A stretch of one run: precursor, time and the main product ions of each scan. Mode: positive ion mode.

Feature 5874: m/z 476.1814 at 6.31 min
74.029 (int. 36) 85.032 (int. 54) 88.041 (int. 236) 91.049 (int. 36) 97.031 (int. 36) 116.036 (int. 167) 127.043 (int. 54) 129.103 (int. 36) 134.047 (int. 999) 145.052 (int. 160) 151.055 (int. 36) 163.069 (int. 381) 203.166 (int. 36) 330.069 (int. 36) 347.159 (int. 36) 399.218 (int. 36) 417.234 (int. 162)

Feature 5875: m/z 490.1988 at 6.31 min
48.947 (int. 22) 67.957 (int. 22) 84.047 (int. 109) 91.041 (int. 22) 102.056 (int. 87) 108.074 (int. 43) 116.041 (int. 22) 123.056 (int. 22) 130.053 (int. 237) 131.034 (int. 22) 134.052 (int. 22) 145.053 (int. 22) 147.075 (int. 65) 148.068 (int. 999) 148.949 (int. 22) 152.144 (int. 22) 163.070 (int. 43) 176.018 (int. 22)

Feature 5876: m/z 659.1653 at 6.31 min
148.066 (int. 35) 223.023 (int. 26) 330.079 (int. 87) 352.070 (int. 999) 641.150 (int. 26)

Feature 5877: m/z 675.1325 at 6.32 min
177.202 (int. 23) 228.138 (int. 23) 248.204 (int. 23) 258.100 (int. 23) 278.938 (int. 23) 287.778 (int. 23) 293.704 (int. 23) 308.106 (int. 23) 312.115 (int. 23) 324.253 (int. 23) 330.097 (int. 46) 346.055 (int. 46) 352.073 (int. 231) 368.038 (int. 657) 546.094 (int. 46) 564.995 (int. 46) 657.098 (int. 69) 675.135 (int. 999)

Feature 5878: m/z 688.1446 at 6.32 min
250.103 (int. 478) 296.960 (int. 112) 324.045 (int. 112) 341.056 (int. 336) 346.050 (int. 279) 352.052 (int. 112) 368.040 (int. 279) 370.065 (int. 112) 422.019 (int. 223) 439.033 (int. 167) 518.059 (int. 223) 519.112 (int. 112) 535.067 (int. 112) 536.062 (int. 112) 557.086 (int. 112) 671.113 (int. 558) 675.139 (int. 167) 688.150 (int. 999)

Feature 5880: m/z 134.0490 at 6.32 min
43.020 (int. 357) 46.031 (int. 165) 70.031 (int. 341) 74.027 (int. 999) 88.042 (int. 111)

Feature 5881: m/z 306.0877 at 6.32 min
70.033 (int. 312) 74.026 (int. 861) 76.043 (int. 187) 84.048 (int. 149) 85.043 (int. 272) 88.042 (int. 149) 112.042 (int. 149) 113.040 (int. 187) 129.073 (int. 187) 130.053 (int. 999) 131.050 (int. 338) 140.023 (int. 187) 160.011 (int. 187) 177.040 (int. 713) 185.044 (int. 149) 186.028 (int. 657) 214.026 (int. 149) 243.055 (int. 298)

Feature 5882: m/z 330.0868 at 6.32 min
98.024 (int. 77) 144.016 (int. 123) 152.036 (int. 264) 184.007 (int. 82) 191.053 (int. 90) 201.038 (int. 879) 237.036 (int. 197) 239.070 (int. 115) 251.071 (int. 62) 255.048 (int. 160) 256.032 (int. 161) 267.052 (int. 92) 273.064 (int. 171) 278.087 (int. 151) 285.065 (int. 999) 312.073 (int. 302) 313.060 (int. 456) 330.084 (int. 881)

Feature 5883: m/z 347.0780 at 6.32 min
70.069 (int. 264) 84.047 (int. 176) 98.022 (int. 176) 115.035 (int. 176) 126.062 (int. 176) 130.056 (int. 264) 152.038 (int. 543) 156.071 (int. 888) 156.973 (int. 176) 173.096 (int. 353) 201.036 (int. 838) 214.010 (int. 264) 237.032 (int. 264) 273.059 (int. 264) 285.060 (int. 674) 312.076 (int. 546) 313.055 (int. 353) 330.087 (int. 999)

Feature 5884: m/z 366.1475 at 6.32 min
59.065 (int. 78) 76.041 (int. 156) 83.066 (int. 78) 84.046 (int. 156) 99.031 (int. 78) 102.053 (int. 78) 103.064 (int. 78) 112.040 (int. 78) 116.020 (int. 78) 117.039 (int. 660) 129.071 (int. 194) 130.053 (int. 550) 134.066 (int. 117) 162.026 (int. 194) 202.058 (int. 405) 220.072 (int. 999) 291.116 (int. 117) 306.099 (int. 117)

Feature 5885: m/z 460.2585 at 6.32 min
72.083 (int. 427) 101.072 (int. 107) 117.044 (int. 214) 129.109 (int. 320) 130.089 (int. 214) 131.039 (int. 107) 133.056 (int. 107) 134.050 (int. 214) 140.062 (int. 107) 147.117 (int. 534) 155.955 (int. 107) 179.059 (int. 214) 228.172 (int. 214) 246.193 (int. 999) 286.157 (int. 320) 303.212 (int. 214) 366.131 (int. 214) 425.264 (int. 214)

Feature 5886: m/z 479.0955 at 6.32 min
99.060 (int. 36) 138.058 (int. 36) 199.975 (int. 36) 217.016 (int. 36) 235.112 (int. 54) 267.073 (int. 72) 271.017 (int. 36) 284.052 (int. 36) 302.065 (int. 36) 312.063 (int. 36) 328.035 (int. 72) 329.031 (int. 36) 332.071 (int. 36) 346.055 (int. 999) 382.147 (int. 36) 442.260 (int. 36) 460.259 (int. 54)

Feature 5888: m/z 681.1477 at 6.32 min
156.085 (int. 22) 166.130 (int. 22) 231.040 (int. 22) 233.070 (int. 22) 306.030 (int. 22) 308.099 (int. 44) 330.095 (int. 44) 331.083 (int. 22) 332.076 (int. 22) 352.063 (int. 44) 355.094 (int. 66) 372.891 (int. 22) 373.700 (int. 22) 374.053 (int. 999) 409.110 (int. 44) 484.141 (int. 66) 613.193 (int. 44) 681.141 (int. 157)

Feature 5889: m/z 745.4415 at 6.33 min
244.178 (int. 36) 357.269 (int. 14) 361.189 (int. 9) 374.056 (int. 24) 389.171 (int. 14) 456.329 (int. 14) 474.272 (int. 9) 502.265 (int. 24) 571.343 (int. 9) 727.363 (int. 9) 743.147 (int. 9) 745.447 (int. 999)

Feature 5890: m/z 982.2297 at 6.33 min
47.047 (int. 22) 49.050 (int. 22) 110.856 (int. 22) 128.015 (int. 22) 135.900 (int. 22) 185.953 (int. 22) 205.039 (int. 22) 208.101 (int. 22) 220.775 (int. 22) 228.975 (int. 22) 244.178 (int. 44) 252.007 (int. 22) 300.811 (int. 22) 302.021 (int. 22) 330.102 (int. 22) 675.128 (int. 577) 745.447 (int. 999) 982.232 (int. 66)

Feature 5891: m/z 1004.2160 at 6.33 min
64.048 (int. 38) 274.156 (int. 38) 276.942 (int. 38) 330.082 (int. 76) 367.819 (int. 38) 390.028 (int. 76) 427.449 (int. 38) 451.365 (int. 38) 461.290 (int. 38) 471.659 (int. 76) 489.537 (int. 38) 569.064 (int. 38) 571.320 (int. 76) 675.132 (int. 152) 697.115 (int. 999) 981.832 (int. 76) 982.012 (int. 76) 1004.209 (int. 235)

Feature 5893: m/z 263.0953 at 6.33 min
60.046 (int. 92) 69.003 (int. 92) 70.067 (int. 92) 81.036 (int. 184) 84.048 (int. 459) 89.086 (int. 92) 98.024 (int. 184) 102.052 (int. 92) 108.064 (int. 92) 109.067 (int. 184) 116.036 (int. 459) 123.161 (int. 92) 130.056 (int. 275) 136.046 (int. 999) 154.057 (int. 184) 164.039 (int. 822) 184.971 (int. 184) 185.972 (int. 184)

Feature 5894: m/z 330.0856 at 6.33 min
152.036 (int. 251) 167.048 (int. 66) 184.009 (int. 77) 191.049 (int. 74) 201.036 (int. 637) 205.063 (int. 96) 237.043 (int. 127) 251.073 (int. 72) 255.048 (int. 175) 256.034 (int. 115) 267.050 (int. 100) 273.059 (int. 135) 278.084 (int. 92) 279.069 (int. 105) 285.062 (int. 999) 312.073 (int. 308) 313.055 (int. 304) 330.082 (int. 709)

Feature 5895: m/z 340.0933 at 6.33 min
44.051 (int. 157) 70.070 (int. 157) 84.044 (int. 314) 130.056 (int. 314) 131.047 (int. 435) 155.084 (int. 235) 181.070 (int. 314) 199.082 (int. 235) 201.042 (int. 392) 228.036 (int. 235) 237.041 (int. 235) 239.070 (int. 235) 256.034 (int. 314) 273.080 (int. 235) 285.060 (int. 863) 312.068 (int. 314) 313.060 (int. 314) 330.084 (int. 999)

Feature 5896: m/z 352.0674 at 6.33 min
120.003 (int. 599) 130.053 (int. 400) 131.049 (int. 200) 132.006 (int. 200) 174.022 (int. 599) 189.030 (int. 799) 205.988 (int. 599) 213.032 (int. 599) 223.025 (int. 999) 225.036 (int. 400) 227.046 (int. 400) 261.055 (int. 599) 273.052 (int. 799) 289.050 (int. 599) 300.070 (int. 400) 301.055 (int. 599) 307.051 (int. 599) 335.041 (int. 599)

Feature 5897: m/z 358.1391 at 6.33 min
56.049 (int. 28) 56.941 (int. 28) 58.065 (int. 28) 60.086 (int. 55) 70.068 (int. 55) 71.074 (int. 28) 86.096 (int. 191) 101.030 (int. 55) 104.108 (int. 812) 125.005 (int. 83) 166.063 (int. 55) 175.071 (int. 55) 181.992 (int. 55) 184.080 (int. 999) 189.026 (int. 55) 281.052 (int. 55) 340.130 (int. 55) 341.108 (int. 55)

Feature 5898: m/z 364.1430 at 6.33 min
76.039 (int. 86) 84.046 (int. 215) 99.132 (int. 86) 112.027 (int. 86) 113.018 (int. 86) 126.057 (int. 86) 130.053 (int. 215) 131.049 (int. 86) 154.053 (int. 129) 168.018 (int. 129) 171.085 (int. 999) 177.036 (int. 172) 184.083 (int. 129) 185.042 (int. 129) 213.042 (int. 172) 243.050 (int. 215) 305.097 (int. 129) 330.084 (int. 129)

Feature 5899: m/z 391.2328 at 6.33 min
71.087 (int. 197) 74.062 (int. 798) 84.083 (int. 492) 116.071 (int. 295) 126.062 (int. 197) 129.105 (int. 973) 130.089 (int. 492) 144.067 (int. 295) 147.117 (int. 999) 149.029 (int. 955) 167.050 (int. 197) 171.086 (int. 197) 213.129 (int. 295) 227.118 (int. 394) 230.159 (int. 492) 248.175 (int. 774) 355.210 (int. 492) 373.219 (int. 492)

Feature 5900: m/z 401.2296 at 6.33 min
60.049 (int. 78) 70.067 (int. 536) 84.081 (int. 155) 102.058 (int. 78) 112.088 (int. 117) 115.088 (int. 117) 116.071 (int. 446) 129.106 (int. 117) 130.056 (int. 78) 140.090 (int. 78) 155.084 (int. 78) 169.100 (int. 78) 196.064 (int. 117) 213.092 (int. 117) 255.158 (int. 155) 286.171 (int. 194) 304.174 (int. 380) 401.229 (int. 999)

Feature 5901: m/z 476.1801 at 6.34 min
74.026 (int. 49) 85.029 (int. 49) 88.042 (int. 65) 91.041 (int. 65) 97.031 (int. 33) 115.042 (int. 33) 116.039 (int. 145) 127.039 (int. 65) 134.045 (int. 999) 145.052 (int. 135) 158.096 (int. 33) 163.063 (int. 183) 304.182 (int. 33) 324.175 (int. 33) 330.074 (int. 33) 401.234 (int. 49) 432.234 (int. 33)

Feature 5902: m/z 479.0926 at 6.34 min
86.099 (int. 39) 134.050 (int. 79) 176.104 (int. 59) 235.110 (int. 79) 267.071 (int. 39) 283.006 (int. 59) 302.068 (int. 39) 312.071 (int. 59) 328.045 (int. 39) 329.021 (int. 39) 332.066 (int. 39) 345.000 (int. 39) 346.050 (int. 999) 364.064 (int. 39) 382.142 (int. 39)

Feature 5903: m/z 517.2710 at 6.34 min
68.900 (int. 49) 90.910 (int. 49) 116.079 (int. 99) 129.108 (int. 49) 144.057 (int. 49) 171.123 (int. 99) 177.032 (int. 49) 179.054 (int. 99) 196.842 (int. 49) 199.114 (int. 360) 200.980 (int. 49) 201.096 (int. 49) 210.017 (int. 49) 212.825 (int. 49) 213.131 (int. 148) 308.104 (int. 99) 314.177 (int. 999) 346.052 (int. 197)

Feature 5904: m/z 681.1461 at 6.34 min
330.092 (int. 35) 374.050 (int. 999) 517.324 (int. 35) 663.150 (int. 35) 681.152 (int. 114)

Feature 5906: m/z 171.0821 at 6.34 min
41.025 (int. 89) 56.051 (int. 178) 57.056 (int. 89) 58.026 (int. 89) 68.055 (int. 89) 69.056 (int. 89) 72.050 (int. 178) 81.059 (int. 89) 82.054 (int. 178) 83.063 (int. 792) 84.069 (int. 444) 95.050 (int. 89) 96.070 (int. 267) 97.074 (int. 707) 98.079 (int. 267) 108.064 (int. 178) 110.087 (int. 267) 125.093 (int. 999)

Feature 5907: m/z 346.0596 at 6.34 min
70.067 (int. 999) 97.080 (int. 186) 98.986 (int. 826) 116.074 (int. 280) 124.006 (int. 280) 153.106 (int. 186) 154.079 (int. 186) 171.121 (int. 280) 175.000 (int. 280) 199.976 (int. 593) 217.001 (int. 373) 227.025 (int. 373) 245.125 (int. 280) 249.111 (int. 280) 265.010 (int. 280) 283.021 (int. 280) 301.031 (int. 280) 302.061 (int. 280)

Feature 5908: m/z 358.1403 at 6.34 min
58.068 (int. 30) 60.083 (int. 60) 70.067 (int. 45) 86.098 (int. 137) 98.988 (int. 30) 101.030 (int. 45) 104.110 (int. 945) 125.005 (int. 75) 175.069 (int. 45) 181.030 (int. 30) 184.078 (int. 999) 227.016 (int. 30) 230.165 (int. 30) 245.112 (int. 30) 341.103 (int. 30) 358.136 (int. 101)

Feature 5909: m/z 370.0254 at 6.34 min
61.955 (int. 250) 84.046 (int. 500) 86.099 (int. 250) 97.034 (int. 500) 101.021 (int. 250) 104.115 (int. 500) 120.082 (int. 500) 137.953 (int. 500) 152.075 (int. 250) 175.063 (int. 500) 184.080 (int. 749) 223.946 (int. 749) 242.173 (int. 749) 250.092 (int. 500) 266.995 (int. 999) 294.997 (int. 500) 306.033 (int. 500) 324.031 (int. 500)

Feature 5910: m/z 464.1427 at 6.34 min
85.028 (int. 284) 97.029 (int. 284) 110.073 (int. 427) 127.044 (int. 427) 145.054 (int. 284) 156.083 (int. 284) 157.082 (int. 284) 163.069 (int. 284) 219.025 (int. 284) 231.025 (int. 284) 249.033 (int. 999) 321.189 (int. 284) 331.074 (int. 284) 343.035 (int. 427) 345.060 (int. 569) 349.176 (int. 284) 357.067 (int. 284) 375.073 (int. 826)

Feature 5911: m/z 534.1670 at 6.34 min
99.056 (int. 201) 151.052 (int. 201) 155.032 (int. 134) 155.836 (int. 67) 156.057 (int. 67) 157.038 (int. 67) 159.901 (int. 67) 165.819 (int. 67) 177.031 (int. 67) 192.033 (int. 134) 258.065 (int. 268) 260.080 (int. 201) 286.041 (int. 134) 343.014 (int. 134) 361.091 (int. 134) 436.111 (int. 201) 517.142 (int. 201) 534.161 (int. 999)

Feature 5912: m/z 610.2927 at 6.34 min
70.070 (int. 29) 73.045 (int. 29) 116.102 (int. 57) 147.066 (int. 29) 165.880 (int. 29) 167.896 (int. 29) 171.077 (int. 29) 172.114 (int. 29) 178.887 (int. 29) 221.095 (int. 86) 258.112 (int. 57) 281.064 (int. 57) 308.102 (int. 86) 355.081 (int. 261) 371.132 (int. 57) 513.225 (int. 57) 534.177 (int. 57) 610.298 (int. 999)

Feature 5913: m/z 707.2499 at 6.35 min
63.959 (int. 25) 69.004 (int. 25) 140.067 (int. 25) 168.145 (int. 25) 170.042 (int. 25) 172.837 (int. 25) 174.874 (int. 25) 177.920 (int. 25) 203.088 (int. 25) 221.089 (int. 25) 240.004 (int. 25) 247.992 (int. 25) 248.191 (int. 25) 296.263 (int. 25) 330.075 (int. 25) 365.113 (int. 999) 399.972 (int. 49) 610.295 (int. 99)

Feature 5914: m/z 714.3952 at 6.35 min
70.065 (int. 23) 340.198 (int. 35) 357.205 (int. 23) 358.181 (int. 23) 365.121 (int. 35) 426.251 (int. 23) 454.249 (int. 46) 485.237 (int. 23) 504.261 (int. 23) 539.358 (int. 23) 550.317 (int. 35) 552.188 (int. 23) 567.347 (int. 107) 618.275 (int. 23) 675.903 (int. 23) 696.389 (int. 23) 697.380 (int. 35) 714.399 (int. 999)

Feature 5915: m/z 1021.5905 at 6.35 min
196.816 (int. 58) 209.127 (int. 29) 230.996 (int. 58) 249.957 (int. 29) 250.960 (int. 29) 255.273 (int. 29) 262.331 (int. 29) 263.824 (int. 29) 266.054 (int. 29) 330.080 (int. 58) 531.203 (int. 58) 673.184 (int. 58) 714.094 (int. 58) 714.237 (int. 58) 714.395 (int. 165) 715.075 (int. 58) 757.828 (int. 58) 1021.587 (int. 999)

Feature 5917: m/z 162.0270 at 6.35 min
42.032 (int. 42) 43.020 (int. 371) 44.053 (int. 42) 45.061 (int. 84) 57.036 (int. 168) 58.065 (int. 210) 59.078 (int. 84) 60.084 (int. 874) 62.930 (int. 84) 78.986 (int. 42) 83.044 (int. 42) 85.032 (int. 999) 89.030 (int. 42) 97.030 (int. 42) 98.102 (int. 42) 102.096 (int. 395) 103.041 (int. 670) 149.833 (int. 42)

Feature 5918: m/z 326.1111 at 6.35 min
43.052 (int. 200) 60.083 (int. 599) 70.068 (int. 200) 85.030 (int. 400) 88.075 (int. 400) 102.093 (int. 400) 103.038 (int. 200) 104.055 (int. 200) 111.046 (int. 200) 116.068 (int. 200) 120.071 (int. 200) 122.919 (int. 200) 123.047 (int. 200) 156.031 (int. 400) 193.067 (int. 999) 210.126 (int. 400) 211.076 (int. 799) 228.132 (int. 400)

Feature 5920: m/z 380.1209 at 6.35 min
70.079 (int. 25) 71.899 (int. 25) 76.018 (int. 25) 84.043 (int. 49) 86.095 (int. 25) 86.894 (int. 25) 103.058 (int. 25) 104.107 (int. 49) 110.073 (int. 25) 116.015 (int. 25) 124.975 (int. 25) 130.058 (int. 25) 133.043 (int. 25) 137.007 (int. 25) 144.016 (int. 25) 305.092 (int. 74) 321.040 (int. 124) 365.127 (int. 999)

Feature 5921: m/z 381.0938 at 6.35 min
68.887 (int. 109) 74.076 (int. 219) 76.024 (int. 219) 84.045 (int. 109) 101.081 (int. 109) 104.926 (int. 109) 116.056 (int. 109) 123.097 (int. 109) 130.052 (int. 219) 137.074 (int. 109) 141.100 (int. 219) 142.028 (int. 109) 147.078 (int. 109) 238.988 (int. 219) 244.136 (int. 328) 270.160 (int. 219) 322.045 (int. 219) 381.096 (int. 999)

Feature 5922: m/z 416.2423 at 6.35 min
44.052 (int. 58) 70.068 (int. 58) 86.060 (int. 58) 101.072 (int. 175) 112.088 (int. 77) 114.056 (int. 77) 116.070 (int. 58) 129.060 (int. 58) 158.097 (int. 58) 175.125 (int. 342) 226.126 (int. 58) 241.137 (int. 58) 242.122 (int. 97) 268.151 (int. 58) 269.137 (int. 179) 286.157 (int. 347) 374.216 (int. 58) 416.239 (int. 999)

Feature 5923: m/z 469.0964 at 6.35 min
48.907 (int. 48) 58.965 (int. 48) 70.063 (int. 48) 85.107 (int. 48) 134.050 (int. 48) 147.065 (int. 48) 150.073 (int. 48) 158.902 (int. 48) 175.127 (int. 143) 190.056 (int. 48) 192.090 (int. 95) 203.060 (int. 48) 289.025 (int. 191) 307.044 (int. 95) 350.043 (int. 95) 373.097 (int. 95) 416.251 (int. 143) 469.099 (int. 999)

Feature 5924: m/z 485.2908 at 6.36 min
72.083 (int. 109) 129.108 (int. 218) 130.053 (int. 109) 147.080 (int. 272) 156.083 (int. 54) 157.987 (int. 54) 169.102 (int. 54) 195.122 (int. 109) 240.143 (int. 472) 246.154 (int. 322) 256.169 (int. 109) 311.225 (int. 109) 317.164 (int. 109) 321.201 (int. 218) 339.214 (int. 560) 352.058 (int. 218) 469.108 (int. 109) 485.293 (int. 999)

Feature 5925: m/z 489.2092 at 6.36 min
79.974 (int. 33) 84.050 (int. 66) 86.100 (int. 33) 94.928 (int. 33) 101.075 (int. 99) 112.107 (int. 33) 129.102 (int. 33) 130.052 (int. 202) 133.024 (int. 33) 141.042 (int. 33) 147.082 (int. 999) 155.116 (int. 33) 157.805 (int. 33) 175.168 (int. 33) 339.222 (int. 66) 467.320 (int. 66) 472.282 (int. 66) 485.311 (int. 66)

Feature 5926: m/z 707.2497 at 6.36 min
60.050 (int. 33) 130.053 (int. 33) 131.039 (int. 33) 147.080 (int. 33) 165.146 (int. 33) 171.096 (int. 33) 174.931 (int. 33) 184.095 (int. 33) 192.082 (int. 33) 197.081 (int. 33) 213.127 (int. 65) 251.786 (int. 33) 259.095 (int. 65) 261.142 (int. 33) 295.019 (int. 33) 306.788 (int. 65) 365.119 (int. 999) 663.183 (int. 65)

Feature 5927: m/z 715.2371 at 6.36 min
148.988 (int. 21) 163.148 (int. 21) 172.863 (int. 21) 172.972 (int. 21) 183.139 (int. 21) 186.934 (int. 21) 192.047 (int. 21) 200.125 (int. 21) 217.026 (int. 21) 230.133 (int. 21) 350.183 (int. 41) 365.135 (int. 61) 453.854 (int. 41) 455.277 (int. 200) 535.181 (int. 41) 568.348 (int. 41) 697.365 (int. 41) 715.240 (int. 999)

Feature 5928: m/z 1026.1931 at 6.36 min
58.902 (int. 168) 78.983 (int. 84) 132.925 (int. 84) 150.150 (int. 84) 245.024 (int. 84) 273.303 (int. 84) 279.164 (int. 84) 311.267 (int. 84) 320.816 (int. 84) 330.087 (int. 84) 365.103 (int. 84) 418.502 (int. 168) 455.274 (int. 168) 715.112 (int. 251) 715.244 (int. 417) 715.379 (int. 251) 719.105 (int. 999) 1026.192 (int. 417)

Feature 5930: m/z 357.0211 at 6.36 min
70.068 (int. 250) 84.068 (int. 167) 132.068 (int. 167) 142.093 (int. 167) 143.089 (int. 250) 152.078 (int. 167) 160.068 (int. 417) 169.111 (int. 167) 201.096 (int. 250) 206.998 (int. 167) 229.167 (int. 334) 244.176 (int. 167) 247.105 (int. 999) 253.012 (int. 250) 267.025 (int. 250) 296.999 (int. 504) 311.012 (int. 334) 357.017 (int. 594)

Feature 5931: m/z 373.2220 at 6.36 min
56.052 (int. 67) 70.068 (int. 67) 74.064 (int. 67) 84.082 (int. 360) 101.106 (int. 67) 116.074 (int. 67) 129.106 (int. 999) 136.064 (int. 67) 141.107 (int. 67) 173.098 (int. 67) 187.116 (int. 67) 198.090 (int. 100) 218.005 (int. 67) 222.135 (int. 67) 226.168 (int. 67) 240.156 (int. 67) 268.988 (int. 67) 297.004 (int. 67)

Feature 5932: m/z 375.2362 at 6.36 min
70.068 (int. 263) 84.083 (int. 526) 86.100 (int. 395) 101.109 (int. 132) 102.038 (int. 132) 104.064 (int. 132) 129.110 (int. 395) 130.090 (int. 526) 140.085 (int. 395) 142.035 (int. 263) 147.114 (int. 526) 170.083 (int. 263) 175.130 (int. 263) 201.132 (int. 999) 227.947 (int. 263) 260.207 (int. 395) 304.172 (int. 395) 358.037 (int. 263)

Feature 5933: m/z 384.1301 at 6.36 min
136.063 (int. 23) 162.080 (int. 53) 188.061 (int. 30) 192.055 (int. 40) 206.075 (int. 39) 234.069 (int. 89) 252.083 (int. 999) 384.134 (int. 36)

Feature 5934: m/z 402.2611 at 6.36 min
70.068 (int. 370) 116.074 (int. 148) 129.025 (int. 74) 130.052 (int. 74) 140.087 (int. 148) 142.038 (int. 74) 148.063 (int. 74) 155.948 (int. 74) 175.130 (int. 148) 192.062 (int. 148) 234.071 (int. 148) 248.131 (int. 148) 252.076 (int. 999) 274.194 (int. 148) 286.162 (int. 148) 287.166 (int. 148) 305.168 (int. 222) 384.150 (int. 148)

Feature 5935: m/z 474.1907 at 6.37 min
130.052 (int. 29) 132.073 (int. 29) 184.076 (int. 29) 284.121 (int. 29) 327.132 (int. 999) 345.144 (int. 72)

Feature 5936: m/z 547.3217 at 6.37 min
74.952 (int. 250) 86.103 (int. 250) 139.821 (int. 250) 170.828 (int. 250) 185.046 (int. 250) 187.045 (int. 250) 204.842 (int. 250) 240.115 (int. 250) 245.106 (int. 250) 259.082 (int. 250) 264.016 (int. 250) 272.992 (int. 250) 285.039 (int. 500) 303.151 (int. 250) 327.132 (int. 999) 343.144 (int. 500) 474.279 (int. 500) 517.270 (int. 500)

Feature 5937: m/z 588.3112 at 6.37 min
70.069 (int. 49) 86.099 (int. 49) 103.078 (int. 49) 104.111 (int. 49) 107.089 (int. 49) 110.073 (int. 97) 126.060 (int. 97) 139.914 (int. 49) 156.950 (int. 49) 173.092 (int. 49) 186.084 (int. 49) 204.103 (int. 97) 213.133 (int. 999) 215.153 (int. 97) 280.109 (int. 97) 281.109 (int. 97) 385.223 (int. 243) 544.140 (int. 97)

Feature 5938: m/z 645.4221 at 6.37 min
70.063 (int. 333) 121.901 (int. 333) 131.146 (int. 333) 141.876 (int. 333) 147.020 (int. 333) 148.082 (int. 666) 154.810 (int. 333) 171.074 (int. 333) 186.137 (int. 333) 200.983 (int. 333) 204.093 (int. 333) 213.135 (int. 999) 226.126 (int. 333) 270.157 (int. 666) 274.958 (int. 333) 276.994 (int. 333) 280.099 (int. 333) 397.654 (int. 666)

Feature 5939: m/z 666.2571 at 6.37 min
151.943 (int. 70) 158.827 (int. 70) 174.967 (int. 70) 241.091 (int. 140) 302.056 (int. 210) 308.112 (int. 210) 320.074 (int. 140) 324.127 (int. 731) 348.082 (int. 502) 359.022 (int. 379) 365.119 (int. 764) 374.059 (int. 140) 398.080 (int. 140) 497.123 (int. 140) 514.082 (int. 740) 535.087 (int. 140) 645.407 (int. 140) 649.144 (int. 999)

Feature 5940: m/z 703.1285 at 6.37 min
58.056 (int. 151) 89.961 (int. 151) 122.118 (int. 151) 158.183 (int. 151) 186.225 (int. 151) 214.140 (int. 151) 252.905 (int. 151) 289.137 (int. 151) 308.084 (int. 151) 324.132 (int. 151) 330.080 (int. 151) 344.684 (int. 151) 352.079 (int. 303) 353.100 (int. 151) 365.116 (int. 454) 374.064 (int. 303) 649.136 (int. 303) 703.122 (int. 999)

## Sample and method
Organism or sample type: Homo sapiens
MS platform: ABI Sciex 6600 TripleTOF
Study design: Untargeted metabolomics of MCF-7 breast cancer cells comparing control cells with YEATS4 knockdown cells. The study tests how this histone crotonylation reader affects fatty acid metabolism. Pooled QC samples were also run.
Material: breast cancer cells
Strain: MCF-7
Genotype: wild type
This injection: chromatography: Reversed phase; ACQUITY UPLC BEH Amide (100 x 2.1mm,1.7um)
Data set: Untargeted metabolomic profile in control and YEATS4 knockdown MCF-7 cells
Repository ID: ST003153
